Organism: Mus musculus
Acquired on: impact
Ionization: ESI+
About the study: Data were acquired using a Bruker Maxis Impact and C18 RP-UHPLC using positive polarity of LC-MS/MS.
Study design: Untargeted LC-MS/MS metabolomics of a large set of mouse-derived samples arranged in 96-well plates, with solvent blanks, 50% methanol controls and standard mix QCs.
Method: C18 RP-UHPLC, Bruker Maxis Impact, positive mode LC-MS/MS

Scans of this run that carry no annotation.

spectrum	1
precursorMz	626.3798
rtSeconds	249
#m/z | abundance (%)
623.032 | 100
624.034 | 29
541.008 | 12
559.020 | 4
622.029 | 4
478.993 | 3
394.970 | 3
542.011 | 2
477.992 | 2
540.005 | 2
456.986 | 2

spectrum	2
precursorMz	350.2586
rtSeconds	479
#m/z | abundance (%)
331.217 | 100
149.014 | 43
313.207 | 39
131.002 | 38
223.050 | 28
295.195 | 23
332.221 | 19
112.030 | 18
167.022 | 16
239.236 | 6
313.274 | 5
231.143 | 5
121.034 | 5
123.112 | 4
314.205 | 4

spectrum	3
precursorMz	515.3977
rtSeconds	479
#m/z | abundance (%)
350.259 | 100
231.143 | 56
331.217 | 54
223.050 | 48
350.757 | 41
387.242 | 39
112.030 | 31
313.204 | 28
149.013 | 22
405.254 | 18
240.152 | 14
351.261 | 13
131.003 | 12
388.245 | 11
295.198 | 11
313.277 | 10
167.026 | 9
332.220 | 8
121.034 | 7
359.262 | 6
314.207 | 5
95.088 | 5
239.239 | 4
352.758 | 4

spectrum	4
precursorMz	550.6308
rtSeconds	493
#m/z | abundance (%)
550.628 | 100
547.499 | 6

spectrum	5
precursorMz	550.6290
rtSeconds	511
#m/z | abundance (%)
550.627 | 100
355.072 | 13
225.043 | 10
223.065 | 9
299.067 | 8
285.010 | 6
298.350 | 5
281.055 | 3

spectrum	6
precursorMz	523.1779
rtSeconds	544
#m/z | abundance (%)
520.579 | 100
268.298 | 67

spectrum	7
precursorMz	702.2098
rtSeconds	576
#m/z | abundance (%)
355.071 | 100
223.065 | 52
359.029 | 47
299.062 | 47
356.071 | 35
285.012 | 29
371.102 | 27
429.085 | 22
360.029 | 21
357.072 | 17
225.043 | 17
167.058 | 14
430.092 | 14
341.017 | 11
281.054 | 11
300.063 | 11
224.067 | 11
372.106 | 10
286.012 | 10
149.045 | 9
361.028 | 9
73.049 | 8
301.060 | 8
445.121 | 8
297.081 | 7
431.086 | 6
373.084 | 6
266.999 | 5
342.022 | 5

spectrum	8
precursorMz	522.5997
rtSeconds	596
#m/z | abundance (%)
522.596 | 100
298.349 | 4
270.316 | 2

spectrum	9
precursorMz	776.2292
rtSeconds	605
#m/z | abundance (%)
355.070 | 100
299.061 | 65
359.029 | 51
223.066 | 42
371.103 | 37
285.008 | 34
356.070 | 28
429.089 | 24
357.069 | 21
300.063 | 17
297.082 | 17
281.051 | 15
372.102 | 15
360.031 | 13
225.042 | 11
301.061 | 11
430.091 | 11
167.057 | 10
224.066 | 10
361.024 | 9
149.045 | 8
73.048 | 7
286.012 | 7
341.022 | 7
415.027 | 6
358.070 | 6
445.115 | 6
373.098 | 6
431.082 | 5
267.009 | 5
503.101 | 5
239.094 | 5
91.059 | 4
226.042 | 3
287.012 | 3
504.102 | 3

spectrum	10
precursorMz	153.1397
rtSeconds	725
#m/z | abundance (%)
153.140 | 100
96.083 | 10
125.111 | 6
111.094 | 5
151.123 | 4
109.077 | 3
